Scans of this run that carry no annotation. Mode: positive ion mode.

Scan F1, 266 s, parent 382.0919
98.974(146)  117.033(163)  145.028(604)  158.996(184)  170.996(101)  175.040(234)  177.007(121)  177.054(1000)  178.057(160)  185.011(160)  201.006(319)  207.065(216)  219.016(361)  237.027(151)

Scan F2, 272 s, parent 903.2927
147.042(29)  175.040(105)  177.054(294)  178.057(42)  207.065(1000)  208.068(114)  261.073(34)  291.086(42)  311.081(311)  312.081(49)  321.094(36)  351.106(175)  355.119(66)  369.119(230)

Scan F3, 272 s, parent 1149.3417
177.056(90)  207.066(451)  311.080(65)  333.060(214)  351.115(111)  355.043(150)  369.120(76)  391.098(64)  523.149(73)  747.207(99)  925.278(1000)  926.281(425)  927.287(163)  1149.349(438)

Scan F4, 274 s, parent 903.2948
175.038(113)  177.055(128)  179.064(44)  207.065(1000)  208.070(98)  225.078(54)  325.109(59)  341.099(51)  351.104(175)  353.102(51)  369.122(139)  370.132(51)

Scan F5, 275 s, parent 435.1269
185.047(55)  227.051(73)  271.044(98)  349.123(142)  373.120(60)  391.137(1000)  392.141(177)  393.142(74)  435.126(860)

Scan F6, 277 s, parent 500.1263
119.049(179)  147.044(280)  175.038(674)  176.042(71)  177.054(142)  201.008(97)  207.064(1000)  208.069(128)  281.031(172)  299.045(130)  317.054(192)  389.047(84)  407.066(153)  425.078(171)

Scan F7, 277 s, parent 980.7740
175.038(26)  207.065(502)  208.068(56)  225.077(26)  351.110(82)  352.111(23)  369.119(197)  370.119(36)  535.140(50)  537.152(44)  553.155(33)  759.210(1000)  760.215(330)  761.215(55)

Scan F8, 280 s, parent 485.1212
117.035(123)  145.029(578)  147.042(151)  175.038(461)  177.054(1000)  207.065(828)  208.067(106)  263.021(115)  281.031(173)  299.041(143)  317.053(142)  389.053(151)  407.067(268)  425.075(179)

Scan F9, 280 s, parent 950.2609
175.038(43)  177.055(126)  207.066(592)  208.068(57)  351.107(109)  369.118(212)  370.124(25)  535.145(72)  537.155(27)  729.201(1000)  730.205(250)  731.205(47)  759.214(221)  760.216(56)

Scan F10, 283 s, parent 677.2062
127.034(61)  137.059(45)  145.030(91)  177.055(1000)  178.057(91)  201.055(54)  207.063(38)  305.077(46)  321.095(41)  325.107(133)  326.111(36)  337.107(234)  339.112(59)  487.155(28)

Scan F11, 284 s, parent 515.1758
145.025(43)  147.043(58)  163.070(53)  175.040(135)  177.055(251)  191.070(1000)  192.072(89)  207.066(299)  208.069(50)  247.096(38)

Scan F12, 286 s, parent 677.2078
177.055(1000)  178.057(112)  207.063(36)  305.077(43)  339.109(107)  622.024(35)

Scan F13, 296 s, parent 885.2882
175.036(55)  177.055(58)  207.065(1000)  208.068(103)  225.076(44)  231.065(42)  305.083(76)  325.107(113)  326.111(55)  337.108(144)  338.110(67)  351.108(117)  369.117(155)  517.171(51)

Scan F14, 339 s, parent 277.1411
167.922(37)  171.040(42)  183.034(42)  201.046(1000)  219.057(191)  277.140(128)

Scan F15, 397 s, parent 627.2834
458.003(66)  541.011(46)  542.012(68)  567.274(52)  609.273(51)  622.038(35)  624.033(1000)  625.033(108)  625.281(43)  627.286(277)

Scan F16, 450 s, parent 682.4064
120.965(257)  164.008(528)  184.073(890)  185.077(71)  437.201(55)  519.404(158)  520.403(76)  541.387(1000)  542.389(387)  543.389(52)  559.398(80)  639.361(410)  640.372(150)  682.405(596)

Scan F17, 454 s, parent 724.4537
86.097(100)  146.982(309)  184.073(570)  387.153(74)  469.394(48)  472.206(48)  519.405(91)  520.413(47)  541.388(1000)  542.391(328)  543.367(48)  665.378(490)  666.380(164)  724.453(540)

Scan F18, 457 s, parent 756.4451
123.043(76)  189.163(103)  217.158(125)  235.169(117)  263.164(1000)  264.168(194)  281.176(77)  335.258(289)  337.201(247)  597.416(343)  598.418(147)  615.426(733)  616.428(282)  756.446(112)

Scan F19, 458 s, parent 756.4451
123.043(77)  184.074(238)  189.164(122)  217.159(132)  235.171(135)  263.164(1000)  264.168(188)  281.174(98)  335.258(250)  337.201(282)  597.414(293)  598.421(134)  615.423(488)  616.429(259)

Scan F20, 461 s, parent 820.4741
184.074(458)  206.055(32)  263.161(34)  321.165(37)  359.184(66)  637.408(1000)  638.413(405)  639.412(71)  681.470(33)  761.401(567)  762.400(265)  763.402(74)  817.461(29)  820.473(618)

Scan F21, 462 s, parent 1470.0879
120.079(332)  133.059(111)  254.111(155)  267.148(166)  280.129(1000)  281.135(112)  295.143(150)  341.147(102)  359.151(104)  427.196(355)  428.196(111)  455.189(187)  512.215(177)  590.261(114)

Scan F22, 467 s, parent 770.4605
137.059(177)  231.174(75)  249.185(171)  277.180(1000)  278.183(217)  320.222(75)  335.258(172)  351.217(159)  611.431(798)  612.434(364)  613.438(82)  629.441(256)  630.445(123)  752.451(83)

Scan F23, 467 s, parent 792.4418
164.009(41)  184.074(75)  277.181(56)  335.180(46)  373.199(45)  633.412(46)  651.424(1000)  652.428(434)  653.425(87)  669.431(85)  670.436(54)  749.401(315)  750.402(193)  792.440(760)

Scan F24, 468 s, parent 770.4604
137.059(194)  184.072(64)  231.174(121)  249.185(195)  277.180(1000)  278.183(229)  320.224(69)  335.258(165)  351.216(133)  611.430(636)  612.434(277)  629.442(205)  630.445(96)  770.457(61)

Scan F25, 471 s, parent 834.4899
184.073(1000)  185.076(57)  277.183(50)  651.422(898)  652.429(355)  653.428(70)  674.436(33)  706.391(35)  775.417(592)  776.421(234)  777.416(100)  778.414(36)  832.570(59)  834.490(549)

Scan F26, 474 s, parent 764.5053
184.072(306)  293.175(802)  311.184(261)  313.273(333)  314.276(118)  367.211(169)  467.371(118)  507.403(203)  547.438(170)  587.467(336)  605.441(447)  606.445(207)  623.449(1000)  624.453(290)

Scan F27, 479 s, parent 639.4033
109.023(50)  184.070(49)  313.272(83)  489.298(53)  495.408(56)  547.339(77)  563.349(207)  564.355(62)  581.361(276)  582.362(120)  583.362(65)  621.392(138)  622.395(51)  639.401(1000)

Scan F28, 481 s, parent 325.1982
143.086(49)  184.206(163)  186.222(1000)  187.224(144)  325.196(58)

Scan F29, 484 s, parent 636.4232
83.085(30)  95.085(31)  123.116(31)  149.134(75)  228.194(32)  239.239(75)  241.180(102)  313.276(62)  493.391(43)  497.419(1000)  498.425(258)  499.426(35)  581.359(67)  621.397(31)

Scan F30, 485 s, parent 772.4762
137.059(170)  231.174(96)  249.185(175)  277.180(1000)  278.184(208)  337.274(185)  351.217(159)  613.447(799)  614.450(339)  615.453(82)  631.457(278)  632.461(117)  754.463(89)  772.477(72)

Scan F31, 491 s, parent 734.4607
123.043(101)  189.163(104)  217.159(132)  235.169(171)  263.164(1000)  264.167(197)  313.273(303)  337.201(271)  377.266(967)  378.270(261)  575.431(370)  576.435(120)  593.441(601)  594.445(215)

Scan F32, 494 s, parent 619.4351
289.944(45)  331.953(89)  351.961(75)  393.970(198)  413.976(129)  415.973(126)  455.989(199)  457.984(50)  475.994(199)  477.989(378)  540.007(1000)  541.011(68)  558.017(334)  619.435(56)

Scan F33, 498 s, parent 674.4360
120.965(315)  164.008(618)  184.073(652)  361.140(63)  511.435(227)  512.439(84)  533.418(1000)  534.420(385)  535.427(93)  631.395(451)  632.406(90)  671.426(74)  672.436(66)  674.434(611)

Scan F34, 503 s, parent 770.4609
184.073(343)  335.256(91)  489.359(112)  491.371(90)  611.463(236)  612.473(176)  629.440(1000)  630.445(326)  631.450(74)  647.452(115)  648.447(74)  727.415(220)  728.424(98)  770.457(487)

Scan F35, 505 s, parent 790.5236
184.073(1000)  185.076(68)  790.524(221)

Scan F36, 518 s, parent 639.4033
283.265(31)  311.293(35)  312.298(28)  475.281(30)  489.302(52)  501.396(28)  533.327(33)  547.340(110)  548.340(28)  581.361(339)  582.365(153)  583.364(40)  621.391(39)  639.401(1000)

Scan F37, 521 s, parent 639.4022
283.120(14)  283.264(45)  311.291(45)  475.280(21)  489.297(35)  490.307(14)  533.326(59)  547.343(55)  548.341(19)  581.360(413)  582.365(147)  583.365(24)  621.395(26)  639.402(1000)

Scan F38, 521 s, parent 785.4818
95.085(30)  184.073(885)  185.076(76)  261.221(42)  277.178(33)  277.217(38)  333.241(31)  335.260(76)  349.236(30)  491.258(113)  492.267(36)  535.295(32)  645.476(59)  785.480(1000)

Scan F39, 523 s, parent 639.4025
283.262(73)  311.295(42)  312.302(28)  475.293(35)  476.279(22)  489.297(69)  533.327(35)  547.339(55)  548.335(28)  581.359(471)  582.362(179)  583.376(30)  622.392(21)  639.403(1000)

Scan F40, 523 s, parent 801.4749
184.074(1000)  185.077(31)  491.265(87)  631.435(36)  661.500(42)  675.370(448)  676.375(137)  677.379(39)  715.404(115)  755.434(89)  756.432(75)  784.463(33)  799.456(122)  801.476(135)

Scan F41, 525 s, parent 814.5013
86.097(42)  124.997(26)  184.073(1000)  185.077(79)  631.435(265)  632.441(152)  633.443(48)  755.422(159)  756.436(77)  757.435(38)  811.526(41)  812.532(27)  814.495(128)

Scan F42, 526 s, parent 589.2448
470.209(8)  471.221(16)  472.226(13)  485.233(49)  486.235(22)  487.239(11)  501.231(10)  516.211(8)  529.224(135)  530.228(100)  531.239(60)  532.243(24)  557.220(9)  589.245(1000)

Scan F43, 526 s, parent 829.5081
184.073(1000)  185.076(29)  283.266(32)  519.292(27)  551.284(35)  649.442(58)  669.503(26)  687.510(35)  773.436(56)  826.483(33)  826.538(26)  827.482(54)  827.556(26)  829.504(533)

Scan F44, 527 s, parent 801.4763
184.073(1000)  185.077(124)  519.293(113)  591.321(71)  674.396(94)  675.403(74)  691.395(50)  755.431(363)  756.435(148)  783.465(76)  784.465(76)  798.472(80)  799.480(80)  801.469(141)

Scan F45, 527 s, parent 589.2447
471.213(21)  472.223(19)  473.233(15)  474.241(13)  485.235(77)  486.241(27)  487.250(25)  501.233(16)  529.224(142)  530.229(116)  531.236(60)  532.245(34)  533.249(31)  589.244(1000)

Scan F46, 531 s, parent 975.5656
681.338(31)  697.338(49)  698.338(31)  909.469(19)  975.564(1000)

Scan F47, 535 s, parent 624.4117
393.970(32)  455.988(23)  475.993(24)  477.990(38)  540.005(114)  558.016(34)  565.367(43)  622.029(1000)  624.410(49)

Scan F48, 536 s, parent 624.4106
393.972(26)  455.987(21)  475.994(27)  477.990(40)  540.005(116)  558.016(39)  565.365(50)  622.029(1000)  624.411(59)

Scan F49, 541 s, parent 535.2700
225.041(16)  266.998(18)  281.052(16)  285.010(23)  299.067(18)  355.071(41)  434.249(14)  435.255(58)  447.220(48)  462.234(20)  506.237(28)  507.274(105)  508.280(41)  535.270(1000)

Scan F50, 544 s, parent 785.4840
184.073(1000)  185.077(40)  333.241(21)  491.263(44)  631.492(24)  645.508(40)  785.479(347)

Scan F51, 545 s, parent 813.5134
184.073(625)  185.076(25)  519.293(91)  520.296(34)  535.287(53)  536.292(16)  633.450(104)  634.453(27)  671.489(45)  672.484(18)  757.443(41)  758.445(13)  769.464(28)  813.512(1000)

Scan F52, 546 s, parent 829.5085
164.007(287)  184.073(916)  519.294(366)  578.304(209)  673.477(373)  702.427(291)  743.437(484)  771.463(226)  783.467(812)  784.472(369)  811.501(444)  812.500(213)  814.501(370)  829.507(1000)

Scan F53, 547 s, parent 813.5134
184.073(556)  185.075(29)  335.256(12)  519.294(118)  520.297(26)  535.290(75)  536.293(35)  629.480(17)  633.450(56)  634.451(23)  671.482(13)  757.443(36)  758.456(12)  813.514(1000)

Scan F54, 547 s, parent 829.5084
184.073(1000)  519.294(371)  673.477(201)  703.403(723)  704.408(378)  743.435(667)  744.440(318)  771.457(161)  783.463(940)  784.469(550)  811.500(311)  812.500(231)  814.502(164)  829.505(927)

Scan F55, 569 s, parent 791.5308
184.073(1000)  185.076(57)  259.205(28)  277.216(51)  304.262(30)  335.258(191)  336.259(35)  351.252(63)  373.273(29)  609.445(53)  611.464(59)  612.468(40)  733.441(43)  734.446(26)

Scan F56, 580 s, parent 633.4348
195.100(37)  283.266(88)  311.295(129)  313.273(40)  321.166(276)  322.175(36)  377.194(99)  631.383(34)  631.455(44)  633.435(1000)

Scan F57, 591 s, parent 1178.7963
146.981(87)  184.073(1000)  185.076(57)  595.472(34)  617.455(148)  618.458(63)  741.448(168)  742.450(72)  778.538(366)  779.542(187)  780.546(45)  800.520(557)  801.525(254)  802.526(74)

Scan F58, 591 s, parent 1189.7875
86.096(34)  146.981(153)  184.073(49)  500.316(41)  595.473(53)  617.454(245)  618.456(96)  619.464(27)  741.447(317)  742.449(125)  743.452(31)  800.520(1000)  801.524(460)  802.526(123)

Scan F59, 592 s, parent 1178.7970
146.982(93)  184.073(1000)  185.076(57)  595.474(31)  617.455(146)  618.460(61)  741.448(155)  742.451(68)  778.539(321)  779.542(147)  780.545(42)  800.521(469)  801.524(223)  802.527(67)

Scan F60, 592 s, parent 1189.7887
86.097(34)  146.981(156)  184.073(52)  500.313(37)  595.474(56)  617.455(242)  618.458(107)  741.448(330)  742.452(139)  743.452(37)  800.520(1000)  801.525(477)  802.529(124)  803.534(32)

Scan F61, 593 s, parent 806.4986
146.981(400)  184.073(365)  500.314(1000)  501.319(296)  518.220(110)  595.473(150)  597.479(112)  618.459(140)  619.460(354)  620.464(246)  743.455(192)  744.454(169)  802.529(191)  803.531(288)

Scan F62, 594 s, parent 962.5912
681.346(93)  682.351(32)  683.362(58)  684.362(16)  799.534(16)  800.531(13)  962.590(1000)

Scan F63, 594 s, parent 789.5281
146.982(80)  184.073(1000)  185.077(52)  317.249(156)  355.263(53)  373.274(177)  617.452(91)  618.458(41)  651.497(313)  652.502(108)  741.446(92)  742.448(41)  778.536(116)  779.543(47)

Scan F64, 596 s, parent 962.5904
573.479(12)  617.445(19)  681.351(100)  682.363(25)  683.362(44)  684.374(21)  741.451(23)  742.443(12)  799.541(22)  800.525(69)  801.524(21)  959.573(21)  960.571(21)  962.590(1000)

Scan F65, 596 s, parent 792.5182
146.981(140)  184.073(1000)  185.076(67)  317.247(131)  373.273(183)  374.278(59)  617.455(119)  618.458(53)  651.500(275)  652.502(130)  741.443(87)  742.454(54)  778.537(103)  779.547(49)

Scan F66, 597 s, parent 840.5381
93.069(26)  109.101(21)  110.059(48)  147.115(33)  184.073(163)  208.037(225)  261.220(34)  263.236(35)  335.259(23)  597.488(1000)  598.491(415)  599.493(104)  804.518(81)  805.524(37)

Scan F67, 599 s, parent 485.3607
193.081(34)  235.133(38)  237.108(78)  239.086(34)  483.355(33)  485.361(1000)

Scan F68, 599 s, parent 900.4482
104.107(35)  146.983(25)  184.073(142)  289.982(37)  303.990(72)  305.980(1000)  306.982(140)  307.984(42)  595.478(26)  597.491(44)  598.493(26)  632.439(27)  898.451(27)  900.447(443)

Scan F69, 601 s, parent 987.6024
184.072(5)  681.350(47)  682.346(18)  709.381(28)  710.383(5)  800.530(19)  801.527(5)  825.541(8)  987.602(1000)

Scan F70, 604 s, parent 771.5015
184.073(725)  185.077(32)  493.277(111)  494.281(28)  519.293(62)  520.295(28)  771.502(1000)

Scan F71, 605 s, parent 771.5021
184.073(564)  185.077(39)  491.261(74)  492.266(22)  493.278(91)  494.281(23)  519.294(56)  520.297(16)  521.305(34)  522.314(15)  597.488(14)  771.502(1000)

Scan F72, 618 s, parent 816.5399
110.060(50)  146.080(57)  184.073(66)  208.036(152)  239.236(43)  261.222(28)  535.292(21)  573.488(1000)  574.490(415)  575.493(91)  780.520(51)  781.518(28)  813.512(134)  814.516(85)

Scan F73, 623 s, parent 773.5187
184.073(900)  493.278(88)  494.281(21)  495.293(60)  496.295(21)  519.294(35)  521.309(41)  773.518(1000)

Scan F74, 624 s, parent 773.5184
124.999(25)  184.073(1000)  493.277(77)  495.294(63)  519.292(27)  521.309(36)  773.518(919)

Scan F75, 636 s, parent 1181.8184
146.981(79)  184.073(1000)  185.076(63)  597.486(35)  619.472(118)  620.471(65)  743.464(159)  744.466(68)  780.555(302)  781.556(136)  782.557(26)  802.535(446)  803.539(218)  804.544(64)

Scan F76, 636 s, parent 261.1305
261.131(1000)

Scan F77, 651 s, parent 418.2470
122.071(64)  124.998(91)  146.979(98)  150.067(256)  151.074(1000)  152.080(150)  157.016(76)  163.014(83)  170.995(77)  191.107(236)  192.112(76)  225.018(62)  321.142(100)  416.363(374)

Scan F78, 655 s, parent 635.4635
197.077(31)  283.262(105)  311.296(130)  312.299(20)  335.257(75)  357.239(61)  358.244(25)  461.285(20)  493.393(25)  557.806(21)  632.493(39)  632.537(39)  633.448(78)  635.465(1000)

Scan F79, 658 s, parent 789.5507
146.980(24)  184.073(272)  353.312(25)  476.182(51)  480.215(40)  500.314(37)  508.208(226)  509.207(125)  511.325(72)  519.289(86)  599.510(32)  781.553(26)  786.497(48)  789.548(1000)

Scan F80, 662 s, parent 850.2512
223.063(243)  281.051(152)  285.008(110)  299.061(256)  341.017(191)  355.070(1000)  356.069(282)  357.065(143)  359.028(324)  360.028(91)  371.100(419)  372.098(158)  429.087(249)  445.120(143)

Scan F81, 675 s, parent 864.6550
184.072(40)  465.305(22)  864.656(1000)

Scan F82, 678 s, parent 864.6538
184.073(27)  637.471(13)  638.485(16)  802.533(17)  803.543(14)  835.566(13)  864.655(1000)

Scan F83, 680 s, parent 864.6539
181.085(11)  184.072(29)  280.260(9)  464.306(14)  465.312(10)  622.017(8)  662.613(17)  864.655(1000)

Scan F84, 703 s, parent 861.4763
146.981(20)  270.987(25)  583.249(144)  584.258(41)  605.238(52)  619.469(24)  639.497(53)  744.468(22)  802.531(79)  803.538(37)  858.193(19)  861.479(1000)

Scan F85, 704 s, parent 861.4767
146.981(24)  406.225(16)  583.250(59)  584.259(16)  605.242(61)  606.240(14)  607.235(18)  619.476(22)  639.504(15)  743.464(41)  744.469(20)  802.538(67)  803.543(73)  861.477(1000)

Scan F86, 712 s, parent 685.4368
685.436(1000)

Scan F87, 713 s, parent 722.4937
495.266(82)  496.271(25)  551.328(103)  552.334(33)  607.392(86)  608.394(39)  663.455(63)  664.457(27)  685.436(1000)  686.440(289)

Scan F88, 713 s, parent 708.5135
439.199(148)  440.207(74)  495.267(755)  496.271(349)  497.280(89)  551.329(1000)  552.327(252)  607.391(831)  608.395(467)  609.401(135)  663.455(730)  664.456(328)  665.458(151)  705.479(104)

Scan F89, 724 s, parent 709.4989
90.976(26)  123.041(26)  295.157(25)  327.223(25)  351.175(24)  573.491(83)  641.514(1000)  642.515(452)  643.518(109)  707.166(35)  707.262(24)  707.377(23)  707.434(22)  707.521(26)

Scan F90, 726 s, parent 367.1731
123.041(905)  179.066(461)  180.073(425)  181.085(773)  193.087(593)  209.077(837)  267.117(561)  291.162(507)  293.138(439)  307.113(751)  307.150(471)  309.170(620)  365.196(1000)  367.177(805)

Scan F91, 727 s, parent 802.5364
146.981(985)  164.994(70)  597.489(284)  598.491(138)  619.470(776)  620.476(370)  621.478(76)  743.464(780)  744.469(305)  745.465(74)  799.498(53)  800.485(64)  800.516(83)  802.539(1000)

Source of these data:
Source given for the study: food metagenome
MS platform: maXis
Study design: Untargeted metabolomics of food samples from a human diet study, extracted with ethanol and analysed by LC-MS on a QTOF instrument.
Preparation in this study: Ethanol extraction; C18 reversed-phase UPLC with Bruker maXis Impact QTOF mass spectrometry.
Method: C18 RP-UPLC, Bruker maXis Impact QTOF
Material: food
Extract: ethanol
Title: ONR - Human Diet - QTOF
MassIVE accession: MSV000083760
